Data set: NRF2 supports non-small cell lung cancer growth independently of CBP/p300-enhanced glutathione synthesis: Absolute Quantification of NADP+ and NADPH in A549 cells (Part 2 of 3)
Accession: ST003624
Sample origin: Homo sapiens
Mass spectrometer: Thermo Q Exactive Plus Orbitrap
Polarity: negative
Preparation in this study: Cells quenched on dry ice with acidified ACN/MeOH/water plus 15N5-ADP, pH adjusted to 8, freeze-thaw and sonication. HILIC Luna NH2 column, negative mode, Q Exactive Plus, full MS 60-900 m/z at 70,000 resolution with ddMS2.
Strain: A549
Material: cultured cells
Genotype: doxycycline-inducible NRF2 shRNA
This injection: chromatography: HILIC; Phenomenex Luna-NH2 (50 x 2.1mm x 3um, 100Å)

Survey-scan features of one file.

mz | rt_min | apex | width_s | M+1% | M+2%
211.065 | 0.74 | 2.3e5 | 5 | - | -
551.324 | 0.74 | 2.2e5 | 7 | - | -
537.308 | 0.74 | 2.2e5 | 5 | - | -
257.047 | 0.74 | 1.9e5 | 6 | - | -
365.223 | 0.74 | 1.9e5 | 5 | - | -
139.985 | 0.74 | 1.8e5 | 5 | - | -
259.112 | 0.74 | 1.7e5 | 5 | - | -
336.079 | 0.74 | 1.7e5 | 4 | - | -
321.131 | 0.74 | 1.7e5 | 2 | - | -
317.034 | 0.74 | 1.7e5 | 7 | - | -
576.323 | 0.74 | 1.6e5 | 6 | - | -
581.334 | 0.74 | 1.3e5 | 6 | - | -
546.020 | 0.74 | 1.3e5 | 1 | - | -
191.995 | 0.74 | 1.4e6 | 6 | - | -
193.054 | 0.74 | 1.1e6 | 6 | - | -
236.066 | 0.74 | 8.4e5 | 5 | - | -
257.070 | 0.74 | 7.1e5 | 7 | - | -
299.098 | 0.74 | 6.2e5 | 4 | - | -
145.098 | 0.74 | 5.4e5 | 7 | - | -
271.004 | 0.74 | 5.2e5 | 5 | - | -
125.007 | 0.74 | 4.5e5 | 9 | - | -
494.302 | 0.74 | 3.9e5 | 6 | - | -
176.000 | 0.74 | 3.2e5 | 5 | - | -
190.055 | 0.74 | 3.1e5 | 4 | - | -
567.319 | 0.74 | 2.8e5 | 5 | - | -
357.134 | 0.74 | 2.7e5 | 4 | - | -
555.318 | 0.74 | 2.5e5 | 6 | - | -
64.970 | 0.74 | 2.3e5 | 6 | - | -
683.269 | 0.74 | 2.2e5 | 4 | - | -
454.271 | 0.74 | 2.1e5 | 5 | - | -
253.075 | 0.74 | 2.0e5 | 6 | - | -
582.367 | 0.74 | 1.9e5 | 3 | - | -
489.287 | 0.74 | 1.9e5 | 5 | - | -
322.114 | 0.74 | 1.9e5 | 3 | - | -
153.029 | 0.74 | 1.8e5 | 12 | - | -
493.319 | 0.74 | 1.7e5 | 6 | - | -
584.953 | 0.74 | 1.6e5 | 6 | - | -
230.040 | 0.74 | 1.4e5 | 3 | - | -
268.041 | 0.74 | 1.3e5 | 2 | - | -
399.038 | 0.74 | 1.3e5 | 9 | - | -
106.981 | 0.74 | 1.2e5 | 4 | - | -
176.043 | 0.75 | 6.8e5 | 6 | - | -
199.034 | 0.75 | 5.9e5 | 5 | - | -
119.017 | 0.75 | 3.4e5 | 7 | - | -
141.035 | 0.75 | 3.2e5 | 5 | - | -
242.983 | 0.75 | 2.7e5 | 6 | - | -
164.039 | 0.75 | 1.2e5 | 3 | - | -
104.036 | 0.75 | 7.2e5 | 9 | - | -
114.020 | 0.76 | 3.5e5 | 10 | - | -
125.005 | 0.76 | 3.0e5 | 6 | - | -
222.050 | 0.76 | 2.3e5 | 4 | - | -
227.101 | 0.76 | 2.0e5 | 5 | - | -
320.165 | 0.76 | 1.7e5 | 3 | - | -
213.056 | 0.76 | 1.7e5 | 3 | - | -
505.318 | 0.76 | 1.6e5 | 6 | - | -
176.039 | 0.76 | 1.6e5 | 9 | - | -
220.065 | 0.76 | 1.3e5 | 5 | - | -
116.072 | 0.76 | 1.0e5 | 2 | - | -
307.115 | 0.76 | 3.4e5 | 4 | - | -
132.050 | 0.76 | 3.3e5 | 10 | - | -
318.069 | 0.76 | 1.6e5 | 4 | - | -
213.086 | 0.76 | 1.3e5 | 8 | - | -
195.051 | 0.76 | 1.1e5 | 13 | - | -
691.385 | 0.76 | 1.1e5 | 3 | - | -
137.036 | 0.76 | 8.8e4 | 5 | - | -
137.025 | 0.77 | 1.1e5 | 13 | - | -
83.025 | 0.77 | 9.9e5 | 7 | - | -
126.997 | 0.77 | 2.3e5 | 2 | - | -
334.126 | 0.77 | 1.1e5 | 2 | - | -
546.976 | 0.78 | 1.2e5 | 2 | - | -
113.036 | 0.78 | 5.4e5 | 11 | - | -
93.046 | 0.78 | 1.7e5 | 7 | - | -
334.145 | 0.78 | 1.4e5 | 5 | - | -
337.975 | 0.78 | 1.3e5 | 12 | - | -
144.974 | 0.78 | 9.9e4 | 7 | - | -
73.030 | 0.79 | 6.0e5 | 21 | - | -
281.108 | 0.79 | 1.6e5 | 5 | - | -
124.014 | 0.79 | 1.5e5 | 2 | - | -
172.098 | 0.79 | 1.3e5 | 4 | - | -
184.098 | 0.79 | 1.2e5 | 6 | - | -
314.970 | 0.79 | 9.9e4 | 15 | - | -
291.102 | 0.79 | 9.9e4 | 4 | - | -
124.002 | 0.79 | 1.0e6 | 2 | - | -
126.906 | 0.79 | 7.8e4 | 3 | - | -
494.948 | 0.80 | 1.1e5 | 10 | - | -
306.086 | 0.80 | 1.0e5 | 3 | - | -
428.022 | 0.80 | 1.0e5 | 2 | - | -
95.025 | 0.80 | 8.8e4 | 8 | - | -
523.293 | 0.80 | 8.2e4 | 3 | - | -
157.054 | 0.80 | 6.8e4 | 2 | - | -
265.075 | 0.80 | 6.2e4 | 3 | - | -
466.954 | 0.81 | 1.3e5 | 14 | - | -
548.958 | 0.81 | 1.1e5 | 3 | - | -
576.952 | 0.81 | 1.0e5 | 3 | - | -
502.977 | 0.81 | 7.2e4 | 9 | - | -
166.018 | 0.81 | 5.3e5 | 8 | - | -
297.103 | 0.81 | 2.4e5 | 6 | - | -
510.980 | 0.81 | 1.2e5 | 6 | - | -
546.020 | 0.81 | 8.9e4 | 5 | - | -
607.000 | 0.81 | 8.7e4 | 2 | - | -
